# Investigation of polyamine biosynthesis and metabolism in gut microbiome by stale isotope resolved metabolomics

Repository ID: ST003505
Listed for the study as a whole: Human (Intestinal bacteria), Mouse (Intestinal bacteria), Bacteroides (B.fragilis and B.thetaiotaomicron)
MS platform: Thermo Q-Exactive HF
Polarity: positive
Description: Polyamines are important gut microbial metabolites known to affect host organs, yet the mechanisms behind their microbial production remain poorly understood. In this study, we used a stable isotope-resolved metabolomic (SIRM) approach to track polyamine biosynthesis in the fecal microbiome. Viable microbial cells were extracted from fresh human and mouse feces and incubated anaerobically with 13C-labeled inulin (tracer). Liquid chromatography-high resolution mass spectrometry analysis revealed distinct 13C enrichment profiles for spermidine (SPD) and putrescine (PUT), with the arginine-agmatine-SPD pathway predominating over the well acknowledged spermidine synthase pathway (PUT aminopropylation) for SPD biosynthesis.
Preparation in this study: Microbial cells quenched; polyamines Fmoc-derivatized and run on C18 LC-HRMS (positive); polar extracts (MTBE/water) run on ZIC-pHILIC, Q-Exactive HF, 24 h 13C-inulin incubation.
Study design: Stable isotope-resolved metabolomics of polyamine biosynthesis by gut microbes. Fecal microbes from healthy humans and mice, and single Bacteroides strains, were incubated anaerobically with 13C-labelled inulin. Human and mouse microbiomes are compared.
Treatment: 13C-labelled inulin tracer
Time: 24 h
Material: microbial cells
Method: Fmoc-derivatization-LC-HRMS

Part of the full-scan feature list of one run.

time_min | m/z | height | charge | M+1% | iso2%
6.93 | 136.021 | 1.8e6 | - | - | -
6.93 | 353.195 | 5.3e5 | 1 | 27 | -
6.95 | 130.154 | 1.2e6 | - | - | -
6.95 | 149.045 | 5.6e5 | - | - | -
6.96 | 243.206 | 8.6e5 | 1 | 17 | -
6.97 | 89.060 | 3.0e6 | - | - | -
6.97 | 85.065 | 9.7e5 | - | - | -
6.97 | 104.050 | 2.8e6 | - | - | -
6.97 | 149.045 | 6.2e5 | - | - | -
6.97 | 252.189 | 5.5e5 | - | - | -
6.98 | 480.212 | 2.4e6 | 1 | 27 | -
6.98 | 251.185 | 5.5e5 | - | - | -
6.98 | 102.128 | 1.6e6 | - | - | -
6.98 | 254.196 | 6.6e5 | - | - | -
6.98 | 399.182 | 5.9e5 | 1 | 30 | -
6.99 | 247.172 | 6.6e5 | 1 | 21 | 14
6.99 | 149.045 | 6.7e5 | - | - | -
7.00 | 195.080 | 1.2e6 | 1 | 20 | -
7.01 | 89.060 | 2.9e6 | - | - | -
7.01 | 116.053 | 1.7e6 | - | - | -
7.01 | 458.191 | 5.4e5 | 1 | 38 | 19
7.02 | 150.039 | 5.5e5 | - | - | -
7.02 | 114.092 | 2.7e6 | - | - | -
7.02 | 328.154 | 2.5e6 | 1 | 23 | -
7.02 | 104.050 | 2.4e6 | - | - | -
7.02 | 87.045 | 1.9e6 | - | - | -
7.02 | 101.096 | 1.4e6 | - | - | -
7.03 | 356.214 | 1.3e6 | - | - | -
7.03 | 127.075 | 1.2e6 | 1 | 12 | -
7.03 | 238.086 | 8.5e5 | 1 | 22 | -
7.03 | 133.101 | 1.7e6 | 1 | 13 | -
7.03 | 136.021 | 1.7e6 | - | - | -
7.03 | 455.181 | 6.3e5 | - | - | -
7.03 | 88.076 | 5.0e5 | - | - | -
7.04 | 153.091 | 2.8e6 | 1 | 10 | -
7.04 | 377.193 | 2.4e6 | 1 | 21 | 5
7.04 | 81.070 | 2.3e6 | - | - | -
7.04 | 149.096 | 1.6e6 | 1 | 14 | -
7.05 | 731.396 | 1.4e6 | 1 | 36 | 13
7.05 | 372.237 | 1.2e6 | - | - | -
7.05 | 393.167 | 6.7e5 | - | - | -
7.05 | 337.200 | 5.6e5 | - | - | -
7.05 | 125.096 | 7.7e5 | 1 | 6 | -
7.05 | 149.045 | 6.3e5 | - | - | -
7.06 | 328.117 | 1.7e6 | - | - | -
7.06 | 284.128 | 5.0e5 | 1 | 19 | -
7.06 | 136.021 | 1.8e6 | - | - | -
7.06 | 130.154 | 1.2e6 | - | - | -
7.06 | 150.040 | 1.2e6 | - | - | -
7.06 | 111.081 | 1.2e6 | 1 | 14 | -
7.06 | 85.065 | 1.0e6 | 1 | 5 | -
7.06 | 143.107 | 5.0e5 | - | - | -
7.07 | 106.050 | 2.2e6 | - | - | -
7.07 | 89.060 | 3.1e6 | - | - | -
7.07 | 129.091 | 5.6e5 | - | - | -
7.08 | 114.092 | 2.8e6 | - | - | -
7.08 | 371.206 | 6.1e5 | - | - | -
7.08 | 88.076 | 5.5e5 | - | - | -
7.09 | 87.045 | 2.9e6 | - | - | -
7.09 | 116.053 | 1.9e6 | - | - | -
7.09 | 102.128 | 1.5e6 | - | - | -
7.09 | 130.154 | 1.2e6 | - | - | -
7.10 | 422.207 | 7.1e5 | 1 | 31 | -
7.10 | 147.080 | 7.1e5 | - | - | -
7.10 | 437.134 | 6.5e5 | 1 | 28 | -
7.11 | 87.045 | 3.0e6 | - | - | -
7.11 | 136.021 | 1.7e6 | - | - | -
7.12 | 389.189 | 1.1e6 | 1 | 26 | -
7.12 | 149.060 | 8.6e5 | - | - | -
7.12 | 148.042 | 6.4e5 | - | - | -
7.13 | 116.053 | 1.7e6 | - | - | -
7.14 | 81.070 | 2.3e6 | - | - | -
7.14 | 191.164 | 5.1e5 | - | - | -
7.14 | 104.050 | 2.7e6 | - | - | -
7.14 | 400.186 | 1.7e6 | 1 | 25 | -
7.14 | 80.050 | 1.4e6 | - | - | -
7.15 | 89.060 | 2.9e6 | - | - | -
7.15 | 88.113 | 1.2e6 | 1 | 9 | -
7.16 | 377.110 | 1.7e6 | 1 | 25 | -
7.17 | 101.096 | 1.6e6 | - | - | -
7.17 | 356.112 | 1.0e6 | - | - | -
7.18 | 134.045 | 1.5e6 | - | - | -
7.18 | 150.067 | 5.8e5 | - | - | -
7.18 | 411.191 | 1.1e6 | - | - | -
7.18 | 288.276 | 5.9e5 | - | - | -
7.19 | 89.060 | 3.0e6 | - | - | -
7.19 | 104.050 | 2.9e6 | - | - | -
7.19 | 91.039 | 1.8e6 | - | - | -
7.19 | 95.086 | 7.3e5 | - | - | -
7.19 | 413.198 | 6.4e5 | 1 | 29 | -
7.19 | 114.092 | 2.7e6 | - | - | -
7.19 | 397.175 | 1.7e6 | 1 | 29 | -
7.20 | 81.070 | 2.1e6 | - | - | -
7.20 | 434.207 | 1.3e6 | - | - | -
7.20 | 84.045 | 9.5e5 | - | - | -
7.20 | 178.035 | 6.3e5 | - | - | -
7.20 | 134.063 | 5.4e5 | - | - | -
7.20 | 419.157 | 5.1e5 | - | - | -
7.21 | 392.110 | 2.3e6 | 1 | 25 | 11
7.21 | 326.138 | 1.3e6 | 1 | 23 | 11
7.21 | 354.181 | 5.4e5 | - | - | -
7.21 | 116.053 | 1.7e6 | - | - | -
7.21 | 399.182 | 1.6e6 | - | - | -
7.21 | 241.133 | 9.4e5 | - | - | -
7.21 | 152.074 | 9.1e5 | 1 | 19 | -
7.21 | 387.154 | 8.8e5 | 1 | 29 | -
7.21 | 178.077 | 8.7e5 | - | - | -
7.21 | 265.192 | 7.9e5 | - | - | -
7.21 | 149.060 | 7.6e5 | 1 | 9 | -
7.21 | 102.055 | 6.3e5 | - | - | -
7.22 | 81.070 | 2.2e6 | - | - | -
7.22 | 267.199 | 8.3e5 | - | - | -
7.22 | 287.216 | 6.3e5 | 1 | 30 | -
7.22 | 284.206 | 5.7e5 | - | - | -
7.22 | 104.050 | 2.3e6 | 1 | 9 | -
7.22 | 332.315 | 1.2e6 | 1 | 23 | -
7.22 | 372.135 | 1.0e6 | - | - | -
7.22 | 108.053 | 1.0e6 | - | - | -
7.22 | 137.132 | 8.8e5 | - | - | -
7.22 | 374.141 | 8.5e5 | - | - | -
7.22 | 281.196 | 5.1e5 | - | - | -
7.23 | 285.210 | 1.3e6 | - | - | -
7.23 | 283.203 | 1.1e6 | - | - | -
7.23 | 266.117 | 8.2e5 | 1 | 20 | -
7.23 | 98.512 | 5.3e5 | - | - | -
7.23 | 136.021 | 1.9e6 | - | - | -
7.23 | 237.054 | 7.7e5 | - | - | -
7.23 | 481.104 | 6.9e5 | 1 | 30 | -
7.23 | 415.186 | 6.4e5 | 1 | 26 | -
7.24 | 459.121 | 2.3e6 | 1 | 24 | -
7.24 | 281.041 | 7.4e5 | - | - | -
7.24 | 214.253 | 5.7e5 | - | - | -
7.25 | 102.128 | 1.5e6 | - | - | -
7.25 | 130.154 | 1.3e6 | - | - | -
7.25 | 245.266 | 5.4e5 | - | - | -
7.26 | 416.155 | 1.4e6 | 1 | 23 | -
7.27 | 195.080 | 1.4e6 | 1 | 17 | -
7.27 | 275.258 | 5.2e5 | - | - | -
7.29 | 205.143 | 3.0e6 | - | - | -
7.29 | 89.060 | 3.0e6 | - | - | -
7.29 | 81.070 | 2.3e6 | - | - | -
7.29 | 129.127 | 8.7e5 | 1 | 17 | -
7.29 | 83.086 | 6.6e5 | - | - | -
7.29 | 505.109 | 6.0e5 | 1 | 29 | -
7.29 | 444.186 | 5.0e5 | - | - | -
7.30 | 102.128 | 1.4e6 | - | - | -
7.30 | 130.154 | 1.2e6 | - | - | -
7.31 | 247.088 | 5.3e5 | - | - | -
7.32 | 102.128 | 1.4e6 | - | - | -
7.32 | 130.199 | 5.1e5 | - | - | -
7.33 | 114.092 | 2.9e6 | - | - | -
7.34 | 81.070 | 2.2e6 | - | - | -
7.34 | 116.053 | 1.8e6 | - | - | -
7.34 | 149.045 | 6.2e5 | - | - | -
7.35 | 135.117 | 1.2e6 | - | - | -
7.35 | 193.065 | 7.1e5 | 1 | 18 | -
7.35 | 115.112 | 1.1e6 | - | - | -
7.37 | 130.154 | 1.2e6 | - | - | -
7.37 | 268.263 | 5.6e5 | 1 | 24 | -
7.38 | 163.075 | 6.7e5 | - | - | -
7.38 | 104.050 | 1.9e6 | - | - | -
7.38 | 136.021 | 1.8e6 | - | - | -
7.40 | 180.174 | 1.6e6 | - | - | -
7.40 | 226.180 | 8.6e5 | 1 | 15 | -
7.40 | 208.169 | 6.1e5 | - | - | -
7.40 | 149.045 | 6.1e5 | - | - | -
7.42 | 102.128 | 1.6e6 | - | - | -
7.42 | 116.053 | 1.8e6 | - | - | -
7.42 | 448.222 | 9.6e5 | 1 | 30 | -
7.42 | 95.086 | 6.6e5 | - | - | -
7.43 | 364.115 | 1.5e6 | 1 | 23 | -
7.43 | 102.055 | 7.4e5 | - | - | -
7.44 | 316.284 | 2.3e6 | 1 | 18 | -
7.44 | 164.055 | 1.9e6 | 1 | 8 | 7
7.44 | 136.021 | 1.8e6 | - | - | -
7.44 | 130.154 | 1.3e6 | - | - | -
7.44 | 435.179 | 1.1e6 | 1 | 28 | 14
7.44 | 433.173 | 9.3e5 | 1 | 34 | -
7.44 | 298.143 | 9.1e5 | 1 | 23 | -
7.44 | 225.054 | 7.0e5 | - | - | -
7.44 | 191.130 | 6.3e5 | - | - | -
7.45 | 266.117 | 1.0e6 | - | - | -
7.45 | 85.065 | 9.3e5 | - | - | -
7.45 | 217.109 | 8.9e5 | 1 | 11 | -
7.45 | 215.102 | 8.3e5 | - | - | -
7.45 | 130.199 | 5.2e5 | - | - | -
7.45 | 88.113 | 1.2e6 | - | - | -
7.46 | 456.249 | 7.1e5 | - | - | -
7.46 | 189.123 | 5.8e5 | - | - | -
7.46 | 80.050 | 1.3e6 | - | - | -
7.46 | 458.255 | 8.8e5 | - | - | -
7.47 | 114.092 | 3.0e6 | - | - | -
7.47 | 87.081 | 8.3e5 | - | - | -
7.47 | 305.128 | 1.7e6 | - | - | -
7.48 | 102.128 | 1.5e6 | - | - | -
7.49 | 88.113 | 1.3e6 | - | - | -
7.49 | 130.199 | 5.0e5 | 1 | 7 | -
7.49 | 81.070 | 2.3e6 | - | - | -
7.49 | 406.077 | 5.2e5 | 1 | 26 | -
7.50 | 104.050 | 2.2e6 | - | - | -
